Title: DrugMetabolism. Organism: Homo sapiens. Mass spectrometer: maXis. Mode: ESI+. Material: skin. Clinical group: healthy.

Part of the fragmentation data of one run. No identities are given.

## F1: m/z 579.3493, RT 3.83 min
163.072  5
201.131  5
207.141  6
208.099  6
227.127  10
261.108  5
262.103  5
337.105  19
337.196  13
338.110  6
338.127  7
344.195  7
363.209  8
364.219  7
373.223  5
377.228  6
417.222  5
435.229  8
457.311  6
462.262  6
463.272  14
487.003  6
521.308  7
525.302  7
546.398  6
576.320  12
577.334  100
579.348  93

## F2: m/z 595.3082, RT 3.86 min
173.106  4
209.078  7
247.143  4
269.135  18
277.173  5
279.157  5
336.192  5
337.103  12
349.196  5
351.218  17
372.185  4
377.197  8
378.186  5
387.135  4
407.182  8
418.261  4
420.204  5
436.204  6
493.292  4
569.254  5
577.346  4
588.840  4
591.399  5
592.296  8
592.343  8
592.410  12
593.328  58
595.311  100

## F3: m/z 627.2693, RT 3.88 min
183.099  7
212.104  7
213.112  9
227.124  7
239.130  6
245.071  9
246.077  5
263.088  6
287.951  5
309.216  6
315.166  8
319.103  5
338.115  5
415.162  6
416.238  5
439.165  30
453.181  8
454.177  6
455.191  6
457.176  16
471.191  10
593.302  5
624.035  56
625.045  11
625.221  6
625.313  10
625.367  14
627.267  100

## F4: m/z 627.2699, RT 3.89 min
177.110  8
229.056  8
263.075  10
335.081  9
337.104  20
341.126  8
365.192  10
379.064  10
388.274  8
425.236  11
439.160  12
439.272  9
444.343  8
457.179  19
542.009  10
566.247  8
591.372  8
602.349  8
609.332  15
611.301  10
623.031  11
624.033  83
624.313  16
625.039  32
625.287  11
625.340  37
625.385  19
627.264  100

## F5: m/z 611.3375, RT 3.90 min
149.052  31
149.092  22
189.160  22
225.114  22
269.024  27
279.126  31
283.024  22
295.182  23
325.195  25
331.026  27
336.079  29
337.109  36
391.203  29
397.147  25
405.167  28
413.306  22
415.245  30
423.195  31
437.215  30
513.236  22
518.760  28
519.275  22
529.232  28
562.554  26
591.334  25
608.366  25
609.275  51
609.326  100

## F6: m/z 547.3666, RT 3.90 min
125.092  11
163.109  7
171.102  8
209.113  10
233.078  12
271.115  7
277.102  9
293.075  9
307.186  10
321.119  8
331.153  10
333.175  8
337.011  9
337.106  68
338.106  24
359.243  11
387.241  27
388.139  7
431.266  9
477.925  7
509.355  8
511.297  8
528.291  9
530.363  8
532.947  9
545.209  11
545.343  62
547.359  100

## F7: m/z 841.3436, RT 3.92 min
221.129  10
248.080  7
295.120  7
363.226  7
379.211  9
389.331  7
401.224  11
423.229  7
471.159  7
492.331  9
521.334  7
524.798  7
564.289  8
577.553  7
661.296  15
722.317  8
745.313  7
781.315  39
782.312  8
784.021  7
809.388  10
812.255  8
823.144  7
837.389  14
838.487  8
839.404  7
839.445  7
841.345  100

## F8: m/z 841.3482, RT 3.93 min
175.067  4
184.082  4
195.132  5
221.134  4
261.157  3
337.103  5
339.196  4
375.229  4
439.264  3
481.218  4
495.651  5
527.327  4
571.145  3
601.757  4
613.302  3
634.260  3
639.271  4
659.322  4
721.263  3
721.314  10
723.302  3
781.325  25
782.331  9
825.380  3
838.411  7
839.443  8
839.490  5
841.347  100

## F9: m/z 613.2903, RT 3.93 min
181.089  4
187.105  4
195.097  6
227.128  8
263.078  5
265.141  5
285.135  5
301.088  4
307.113  4
335.234  6
338.097  6
342.182  6
363.278  4
365.138  5
383.218  4
397.179  5
425.178  15
426.192  10
453.178  7
455.181  4
510.355  6
536.104  5
550.089  5
553.265  5
569.026  4
610.312  7
611.331  45
613.289  100

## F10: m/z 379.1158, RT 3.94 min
107.083  4
123.077  4
145.014  6
153.101  5
161.128  5
187.035  6
194.116  5
211.092  5
244.106  5
245.072  5
261.184  5
274.170  5
281.352  6
295.154  5
307.110  4
321.183  5
335.208  5
336.225  5
349.001  5
357.203  5
361.293  5
362.253  6
362.281  4
363.225  5
366.172  4
377.192  10
377.230  15
379.114  100

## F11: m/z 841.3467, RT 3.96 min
161.093  3
175.100  3
284.827  4
293.183  4
339.196  4
436.208  3
451.268  4
463.109  3
483.304  3
487.263  4
495.294  3
542.247  3
549.261  4
589.301  3
601.263  7
721.209  3
721.313  5
723.303  3
776.344  3
781.320  12
782.325  9
784.971  3
837.391  4
837.455  4
838.499  4
839.432  9
839.533  5
841.346  100

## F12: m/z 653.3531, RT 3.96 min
263.161  2
282.163  3
337.104  100
337.240  2
338.106  19
339.106  3
650.383  3
651.305  3
651.370  6
653.352  13

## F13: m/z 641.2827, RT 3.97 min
171.097  2
189.112  5
213.116  3
227.130  11
233.158  3
241.088  3
245.069  9
263.074  5
264.084  4
290.092  2
296.275  3
301.103  3
303.128  2
315.137  3
415.165  2
429.201  2
453.180  21
454.193  3
455.185  3
457.297  2
471.186  10
523.329  3
625.314  3
638.337  5
638.395  3
639.252  3
639.344  4
641.285  100

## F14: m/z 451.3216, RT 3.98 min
125.093  9
133.096  7
151.113  10
151.141  8
186.126  10
193.122  7
195.168  7
239.123  7
241.127  12
261.146  8
263.093  10
265.139  8
268.264  100
269.261  11
291.048  7
312.074  8
319.053  7
319.233  7
331.209  7
393.123  8
411.201  7
415.244  9
429.020  7
431.277  9
433.212  7
449.217  9
449.282  35
451.324  87

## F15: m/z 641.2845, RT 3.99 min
99.037  4
167.110  5
168.112  4
209.113  5
227.057  4
227.127  7
228.121  4
229.130  4
263.056  4
263.087  9
299.197  5
309.153  4
311.197  4
313.145  6
337.242  5
339.148  6
397.152  6
424.108  4
453.178  33
453.257  6
454.182  10
471.193  10
621.496  4
622.336  5
637.305  5
639.317  10
639.342  11
641.282  100

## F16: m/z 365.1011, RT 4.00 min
109.095  3
119.077  5
121.093  3
123.116  3
144.099  3
151.119  3
163.072  3
169.086  5
173.132  3
180.986  6
197.081  3
201.147  3
203.002  3
221.069  3
221.103  4
229.070  3
233.101  3
237.055  9
249.142  5
250.088  3
255.065  5
263.163  3
269.198  6
301.108  4
363.180  10
363.221  8
363.253  5
365.105  100

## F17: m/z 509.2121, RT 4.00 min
93.065  9
99.035  7
127.070  7
133.098  8
149.086  7
161.126  9
167.043  7
191.145  15
215.146  7
223.201  6
236.115  6
244.099  7
245.071  7
253.146  13
263.150  6
305.138  6
348.184  7
363.186  11
429.009  8
457.155  6
473.049  8
491.305  9
494.338  7
506.242  13
506.317  11
506.351  9
507.299  48
509.211  100

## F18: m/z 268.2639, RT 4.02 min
95.040  2
95.072  1
97.059  1
97.095  2
99.046  2
99.073  1
113.055  1
137.130  2
142.089  2
161.082  1
189.035  1
189.056  3
193.053  2
197.008  3
208.137  2
215.826  2
224.238  2
227.786  2
228.046  2
236.077  2
241.211  2
249.180  1
251.050  1
251.200  1
252.145  2
254.101  2
262.106  2
268.262  100

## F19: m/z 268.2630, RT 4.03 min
99.074  4
125.092  14
135.065  5
137.066  4
151.059  3
153.087  3
155.981  3
161.099  5
163.108  3
169.045  5
179.074  4
179.144  3
206.890  4
211.210  4
222.189  4
223.171  3
225.033  6
226.255  4
227.090  4
237.118  4
242.045  5
245.096  4
268.264  100

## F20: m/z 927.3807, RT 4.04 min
229.122  3
263.078  3
315.187  3
337.093  3
412.202  3
425.194  3
430.198  3
447.205  4
449.239  3
459.220  3
469.215  3
475.356  3
491.298  3
511.337  4
512.347  3
531.348  4
567.257  3
571.337  3
658.811  3
807.327  7
833.000  3
867.351  8
868.364  5
869.378  4
923.508  3
924.471  3
925.475  3
927.384  100

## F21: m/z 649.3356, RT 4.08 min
167.066  2
167.105  4
180.109  2
205.117  3
247.144  2
333.164  4
333.204  4
335.220  31
336.225  5
337.105  100
337.195  3
337.234  12
338.109  24
338.234  3
341.668  2
365.134  2
379.245  2
402.309  3
438.208  3
439.233  2
461.210  3
475.233  2
504.689  2
635.337  2
646.326  2
646.395  4
647.338  5
647.436  3

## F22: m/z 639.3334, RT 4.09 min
139.111  5
207.105  4
221.073  3
227.137  3
233.150  3
241.143  3
263.174  4
325.167  3
325.236  4
335.225  6
337.105  5
337.232  5
348.199  4
369.187  4
397.218  3
411.122  3
418.178  3
419.095  3
436.274  3
451.229  9
469.177  3
486.262  3
636.315  5
636.400  4
636.444  3
637.358  15
637.423  3
639.333  100

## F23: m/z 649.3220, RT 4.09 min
335.220  56
336.223  16
337.106  100
337.236  3
338.109  22
339.107  3
645.352  2
646.393  3
647.300  3
647.357  6
647.414  3
649.318  30

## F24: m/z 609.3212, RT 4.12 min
109.104  5
188.114  6
205.940  5
213.112  6
235.147  6
277.137  6
291.142  7
293.100  5
293.180  6
297.239  5
323.216  5
337.108  8
365.137  9
385.245  5
392.217  5
397.279  6
421.239  5
427.352  6
445.365  6
475.208  6
495.325  6
561.316  6
595.345  6
598.355  6
606.330  9
606.400  11
607.345  28
609.321  100

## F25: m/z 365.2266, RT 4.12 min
97.048  18
123.082  17
127.062  15
135.113  17
153.085  15
158.083  17
179.074  30
194.142  16
203.100  17
213.053  15
217.208  20
219.118  15
237.111  24
249.140  22
252.161  18
273.188  14
293.092  15
297.059  26
297.799  17
301.209  16
329.244  15
340.222  16
347.265  15
348.276  20
349.232  21
363.129  21
363.216  24
365.231  100

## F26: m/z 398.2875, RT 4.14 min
101.020  7
115.956  12
136.080  5
187.104  5
195.076  6
223.097  13
226.857  5
228.170  6
235.093  6
241.100  7
243.094  7
248.135  6
250.193  7
252.210  7
269.089  7
288.149  8
301.291  6
306.157  7
319.348  5
336.219  6
336.988  7
347.003  8
356.998  6
381.314  6
383.224  7
389.122  6
396.239  6
398.292  100

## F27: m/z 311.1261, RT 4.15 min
83.080  5
97.088  5
112.070  6
124.081  6
142.931  9
147.111  7
149.057  19
159.116  8
191.066  5
235.096  6
235.170  5
245.230  9
249.219  5
250.226  5
255.123  7
267.039  5
273.193  5
276.203  5
277.219  11
292.243  7
293.212  12
294.217  5
295.147  6
295.187  9
305.130  5
309.138  9
309.204  8
311.127  100

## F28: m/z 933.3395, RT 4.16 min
371.080  2
451.041  3
469.046  7
619.225  100
620.227  32
621.226  11
622.230  3
637.235  9
638.234  3
669.325  2
933.337  2

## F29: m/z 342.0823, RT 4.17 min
95.047  2
105.029  77
106.035  5
149.057  100
150.062  14
163.072  7
182.971  5
194.973  4
212.981  6
220.989  5
238.999  19
240.002  4
265.015  14
266.019  2
267.020  5
281.033  6
283.027  77
284.029  14
285.027  10
339.116  2
340.113  5
342.081  18

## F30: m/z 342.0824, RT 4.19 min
105.028  100
105.059  2
106.031  11
149.057  95
150.059  8
163.073  16
182.977  3
194.968  3
196.950  3
200.980  4
205.974  2
212.986  12
226.999  3
237.006  4
238.998  17
265.015  24
266.021  4
267.012  3
269.011  3
281.030  5
283.026  76
284.029  11
285.024  11
286.019  3
306.038  3
317.012  4
340.111  10
342.081  14
